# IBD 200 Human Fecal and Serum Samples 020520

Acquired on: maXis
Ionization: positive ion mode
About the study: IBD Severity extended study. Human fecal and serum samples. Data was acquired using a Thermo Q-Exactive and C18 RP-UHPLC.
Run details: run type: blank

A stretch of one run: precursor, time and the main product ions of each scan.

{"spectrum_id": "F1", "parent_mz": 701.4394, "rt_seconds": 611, "x": [184.075,223.061,237.110,297.096,355.068,359.023,701.432], "y": [6,3,3,3,6,4,100]}

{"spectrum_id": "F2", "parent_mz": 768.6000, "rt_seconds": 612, "x": [146.981,164.009,184.073,185.073,707.498], "y": [5,6,100,5,3]}

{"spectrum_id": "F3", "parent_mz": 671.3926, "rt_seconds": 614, "x": [299.062,303.304,337.162,338.345,342.019,349.161,669.321,669.472,669.577,671.385], "y": [3,3,4,5,4,3,5,3,4,100]}

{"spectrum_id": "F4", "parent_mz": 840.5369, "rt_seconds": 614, "x": [86.095,146.982,184.072,185.074,293.134,353.197,382.181,599.503,631.580,723.497,724.506,755.645,778.615,782.573,783.565,784.566,836.605,837.624,837.691,838.629,840.533], "y": [4,6,100,10,4,4,4,9,5,28,10,4,5,56,26,4,12,10,6,16,7]}

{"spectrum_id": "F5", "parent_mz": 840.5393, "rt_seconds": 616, "x": [146.983,184.072,185.075,193.083,237.114,465.309,723.498,724.496,782.470,782.567,783.565,784.571,836.627,837.616,838.647], "y": [8,100,9,6,5,5,27,9,5,78,16,9,16,14,6]}

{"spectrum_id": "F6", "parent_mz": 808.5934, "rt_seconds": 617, "x": [86.095,146.981,184.073,185.076,603.536,625.519,626.520,749.511,750.515,808.582], "y": [3,11,100,6,4,14,4,15,8,26]}

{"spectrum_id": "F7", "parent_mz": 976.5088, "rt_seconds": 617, "x": [749.516,750.509,760.581,782.561,808.583,809.584,810.594,811.603,812.600,832.583], "y": [18,6,6,7,100,53,19,5,9,5]}

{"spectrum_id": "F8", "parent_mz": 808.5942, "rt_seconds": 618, "x": [86.097,146.982,184.073,185.076,603.530,625.515,626.520,749.511,750.511], "y": [6,19,100,7,4,16,6,14,9]}

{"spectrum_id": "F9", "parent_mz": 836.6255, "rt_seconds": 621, "x": [184.074,185.076,423.196,517.379,599.501,627.535,649.521,650.509,651.529,723.496,724.490,773.514,774.499,774.546,775.532,776.527,777.547,782.568,783.568,784.576,832.582,833.587,834.603,836.623], "y": [100,10,3,4,8,5,11,6,8,4,5,9,6,5,5,6,5,17,7,4,16,20,14,22]}

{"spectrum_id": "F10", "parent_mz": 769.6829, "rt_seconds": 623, "x": [71.084,123.114,146.983,164.986,179.002,184.073,185.075,207.074,250.081,627.550,707.491,766.584,769.678], "y": [3,4,4,3,5,100,13,3,3,4,5,6,30]}

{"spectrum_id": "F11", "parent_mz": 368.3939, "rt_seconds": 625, "x": [88.077,95.084,97.104,100.076,102.092,107.086,109.100,135.118,144.136,156.138,221.112,235.131,237.109,285.014,368.390], "y": [15,7,5,4,15,6,3,4,4,4,4,3,3,4,100]}

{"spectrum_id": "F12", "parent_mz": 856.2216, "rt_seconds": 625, "x": [223.059,224.060,281.049,297.083,298.086,299.064,341.012,342.019,355.069,356.072,357.067,358.065,359.029,361.030,362.025,371.105,372.100,373.098,374.100,417.038,429.089,431.086,432.089,447.122,478.327,505.347,784.584,856.210], "y": [12,8,21,12,7,13,7,15,56,43,57,14,14,11,9,36,31,35,21,10,16,29,10,23,8,8,14,100]}

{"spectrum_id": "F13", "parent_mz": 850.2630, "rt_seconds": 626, "x": [149.049,184.074,223.063,225.047,239.096,266.998,281.052,282.052,285.008,297.081,299.065,341.017,355.070,356.070,357.064,359.026,371.100,372.101,373.105,415.033,429.089,430.089,431.086,445.120,446.119,447.119,782.569,783.576], "y": [4,14,14,5,6,6,14,5,8,10,15,8,100,33,16,18,61,22,15,5,33,14,10,18,7,5,13,6]}

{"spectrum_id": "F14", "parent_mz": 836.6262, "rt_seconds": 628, "x": [86.098,146.982,173.081,184.074,185.078,239.091,603.546,649.537,650.525,651.535,723.491,773.505,782.569,783.561,832.586,833.594,834.603,836.619], "y": [12,12,5,100,7,6,5,7,12,10,6,14,23,10,12,6,13,21]}

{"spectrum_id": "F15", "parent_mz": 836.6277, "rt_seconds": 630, "x": [86.098,146.981,184.073,185.078,307.151,423.200,649.515,650.587,651.538,654.601,723.505,724.486,773.517,774.511,775.521,777.549,782.572,783.567,832.593,833.593,834.591], "y": [7,21,100,6,5,7,8,7,10,5,11,6,6,8,11,5,24,21,9,17,29]}

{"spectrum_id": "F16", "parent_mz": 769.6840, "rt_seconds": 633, "x": [123.043,125.000,164.005,165.083,179.004,184.073,185.079,194.998,291.154,628.542,766.569,767.729,769.673], "y": [4,6,4,4,4,100,4,4,4,6,6,4,21]}

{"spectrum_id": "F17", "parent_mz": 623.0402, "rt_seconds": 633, "x": [237.112,269.938,331.953,350.948,351.967,393.970,413.979,415.973,455.989,457.985,475.999,476.994,477.991,540.005,541.013,558.016,623.032], "y": [3,4,8,3,5,9,7,3,8,3,8,3,18,68,5,17,100]}

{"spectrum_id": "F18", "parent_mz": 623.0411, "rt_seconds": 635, "x": [289.947,331.952,353.954,393.969,395.203,413.979,415.970,455.989,476.000,477.004,477.989,478.985,540.008,541.007,558.018], "y": [5,9,6,17,5,9,8,11,20,6,24,5,100,12,27]}

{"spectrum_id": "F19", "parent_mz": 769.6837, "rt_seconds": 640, "x": [137.056,164.016,184.074,185.075,449.290,708.508,711.651,767.619,769.678], "y": [6,4,100,6,6,5,7,7,25]}

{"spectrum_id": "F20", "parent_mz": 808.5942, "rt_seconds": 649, "x": [86.098,146.982,184.073,185.076,465.240,603.536,604.543,605.539,625.518,626.520,627.539,749.511,750.516,751.521,808.586], "y": [16,59,39,3,2,23,10,3,66,22,7,70,27,9,100]}

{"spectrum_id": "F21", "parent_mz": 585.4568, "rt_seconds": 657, "x": [123.042,197.081,293.136,519.263,583.281,585.449], "y": [15,10,10,9,6,100]}

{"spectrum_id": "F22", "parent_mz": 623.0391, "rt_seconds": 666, "x": [60.081,97.067,179.072,195.059,225.076,290.927,299.160,329.962,331.952,333.947,393.972,413.972,455.989,457.978,473.321,476.003,477.989,495.290,505.415,540.005,541.010,558.013,619.390,619.443,621.378,623.034], "y": [8,7,9,8,7,8,7,11,11,8,15,9,8,7,8,8,27,7,8,74,11,14,9,11,12,100]}

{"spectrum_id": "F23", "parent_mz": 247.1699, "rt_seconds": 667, "x": [83.061,107.060,124.087,125.089,148.088], "y": [12,17,100,5,12]}

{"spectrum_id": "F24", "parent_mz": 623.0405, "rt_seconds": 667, "x": [123.042,135.037,221.115,291.946,311.154,351.968,393.969,396.956,439.204,455.990,475.996,477.987,540.007,541.009,558.014,620.423], "y": [12,12,13,11,19,11,18,14,14,29,15,66,100,27,44,14]}

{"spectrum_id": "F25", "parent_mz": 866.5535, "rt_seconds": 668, "x": [86.097,146.982,419.230,603.533,625.524,626.509,749.512,750.513,782.556,783.573,808.585,809.587,810.583,811.045], "y": [5,5,4,7,11,6,16,13,4,5,100,43,14,4]}

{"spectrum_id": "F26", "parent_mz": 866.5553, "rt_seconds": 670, "x": [146.997,271.114,625.504,626.521,749.507,750.518,808.581,809.590,810.592,811.572,866.547], "y": [9,5,12,8,32,16,100,70,27,6,34]}

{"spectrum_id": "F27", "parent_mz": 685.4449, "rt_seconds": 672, "x": [123.041,181.081,251.085,251.130,293.133,309.137,323.142,326.130,341.169,383.211,386.181,600.982,683.403,685.437], "y": [4,3,3,3,2,2,2,2,2,2,2,2,2,100]}

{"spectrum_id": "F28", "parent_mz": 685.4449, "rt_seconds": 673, "x": [683.327,685.437], "y": [1,100]}

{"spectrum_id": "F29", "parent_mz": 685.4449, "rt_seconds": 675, "x": [685.436], "y": [100]}

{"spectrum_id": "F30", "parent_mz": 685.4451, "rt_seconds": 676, "x": [685.436], "y": [100]}

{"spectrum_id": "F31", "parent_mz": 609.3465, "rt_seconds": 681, "x": [193.083,219.134,220.977,251.133,269.063,279.153,307.152,311.180,323.146,420.227,589.401,609.339], "y": [8,5,6,6,5,6,6,6,11,5,6,100]}

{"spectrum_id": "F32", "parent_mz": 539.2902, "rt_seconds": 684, "x": [123.039,193.084,231.096,235.133,237.104,251.089,251.120,251.171,252.128,256.261,277.130,279.124,281.292,282.278,283.282,284.286,299.144,299.304,335.227,351.182,437.259,479.266,537.260], "y": [9,13,5,5,6,5,5,5,5,5,6,8,9,100,28,7,5,22,5,13,6,5,10]}

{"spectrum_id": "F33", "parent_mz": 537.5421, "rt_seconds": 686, "x": [103.015,158.962,179.072,205.085,223.103,237.107,281.296,282.279,283.282,284.293,293.138,299.304,355.073,391.203,535.288,535.346,537.544], "y": [4,3,3,3,4,6,11,100,28,4,4,29,3,3,5,4,4]}

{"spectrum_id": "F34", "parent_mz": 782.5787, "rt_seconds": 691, "x": [146.982,184.073,185.079,577.517,599.504,600.509,723.498,724.495,782.568], "y": [11,100,4,3,4,3,7,4,12]}

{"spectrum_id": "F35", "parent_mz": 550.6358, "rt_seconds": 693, "x": [80.950,132.986,148.983,203.107,237.109,249.106,251.088,269.132,271.119,298.349,349.167,365.187,491.301,547.368,550.630], "y": [3,4,4,4,4,4,3,2,4,3,3,2,3,2,100]}

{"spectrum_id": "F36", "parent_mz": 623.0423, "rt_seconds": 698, "x": [90.976,107.045,123.040,179.071,181.081,195.095,209.075,251.128,279.120,290.009,331.949,353.961,393.967,395.204,449.172,475.998,477.990,540.007,558.006,620.429,623.033], "y": [13,13,16,21,13,12,10,13,19,11,11,10,17,12,12,10,34,78,18,21,100]}

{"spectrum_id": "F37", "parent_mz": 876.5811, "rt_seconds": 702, "x": [625.526,626.516,749.512,750.510,808.584,809.588,810.592,811.604,818.319], "y": [15,5,33,20,100,42,11,4,5]}

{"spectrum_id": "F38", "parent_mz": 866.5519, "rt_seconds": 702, "x": [86.096,146.982,369.229,529.260,603.532,625.514,626.535,749.516,750.534,751.532,770.974,782.575,808.581,809.591,810.601,866.545], "y": [4,8,4,4,5,4,7,19,9,8,5,4,100,38,10,11]}

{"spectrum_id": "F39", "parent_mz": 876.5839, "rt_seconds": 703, "x": [184.075,625.518,626.526,749.514,750.511,808.583,809.588,810.589], "y": [5,14,9,17,7,100,55,16]}

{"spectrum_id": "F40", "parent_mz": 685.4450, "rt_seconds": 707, "x": [119.007,123.043,267.122,463.225,683.350,683.633,685.438], "y": [4,7,4,4,5,3,100]}

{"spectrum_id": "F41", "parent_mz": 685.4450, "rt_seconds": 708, "x": [123.042,221.117,237.109,355.077,365.160,389.199,683.357,683.432,683.631,685.439], "y": [3,3,4,3,3,4,4,4,6,100]}

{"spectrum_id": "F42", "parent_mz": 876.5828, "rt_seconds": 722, "x": [146.983,625.516,749.512,750.518,808.585,809.591,810.586], "y": [4,10,14,10,100,58,14]}

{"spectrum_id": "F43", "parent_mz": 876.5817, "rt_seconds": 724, "x": [146.983,184.074,625.519,626.524,749.508,750.517,808.584,809.585,810.593,811.596,876.573], "y": [3,3,11,5,23,11,100,45,17,4,4]}

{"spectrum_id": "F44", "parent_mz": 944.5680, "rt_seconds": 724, "x": [493.280,515.244,522.705,627.528,749.510,750.520,782.575,808.583,809.589,810.588,876.583], "y": [5,4,5,5,15,11,5,100,54,15,6]}

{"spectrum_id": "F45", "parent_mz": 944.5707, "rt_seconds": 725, "x": [625.540,749.509,750.496,783.566,808.581,809.589,810.595,811.594,818.598,876.568,877.566], "y": [4,17,4,6,100,59,20,5,4,9,3]}

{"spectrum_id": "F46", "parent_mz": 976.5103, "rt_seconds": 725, "x": [625.525,749.515,750.506,782.565,808.583,809.587,810.589,837.683,908.516,909.520], "y": [5,11,5,9,100,35,16,6,4,3]}

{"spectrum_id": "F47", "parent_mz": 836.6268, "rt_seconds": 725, "x": [86.099,146.983,184.074,185.079,216.927,577.515,649.519,650.523,650.585,651.531,652.540,654.599,723.491,773.511,774.509,774.574,775.520,775.585,776.592,778.613,782.575,783.564,808.597,832.580,833.595,833.644,834.547,834.598], "y": [7,15,100,11,5,5,7,5,7,13,4,6,7,11,8,7,7,10,10,5,12,11,4,8,6,12,6,26]}

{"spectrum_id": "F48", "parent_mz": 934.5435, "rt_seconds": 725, "x": [146.979,216.922,603.532,625.520,749.518,782.564,783.562,808.582,809.589,810.600,866.550,867.546,876.571,931.525], "y": [6,8,6,16,22,14,4,100,34,11,9,6,9,12]}

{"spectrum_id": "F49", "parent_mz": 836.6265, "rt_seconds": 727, "x": [86.095,146.983,184.073,185.078,649.518,650.527,650.596,651.530,651.597,652.604,653.544,774.518,774.580,775.518,775.584,776.587,777.591,778.607,779.607,782.564,832.589,833.594,833.646,834.607,834.658,836.618], "y": [4,12,100,12,6,6,3,4,3,4,3,6,6,8,4,6,4,8,6,7,7,7,7,9,7,11]}

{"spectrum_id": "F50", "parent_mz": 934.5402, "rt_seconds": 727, "x": [216.923,226.953,283.018,284.019,286.993,625.513,749.508,749.564,750.518,782.569,808.583,809.587,810.618,811.590,866.542,867.558,931.526,932.538,934.540], "y": [5,6,25,5,9,7,19,5,8,6,100,58,9,6,7,5,22,23,12]}

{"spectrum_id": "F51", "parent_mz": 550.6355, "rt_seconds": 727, "x": [158.958,163.071,206.086,267.007,281.137,298.349,351.153,547.331,548.360,550.630], "y": [5,4,5,4,4,4,4,4,6,100]}
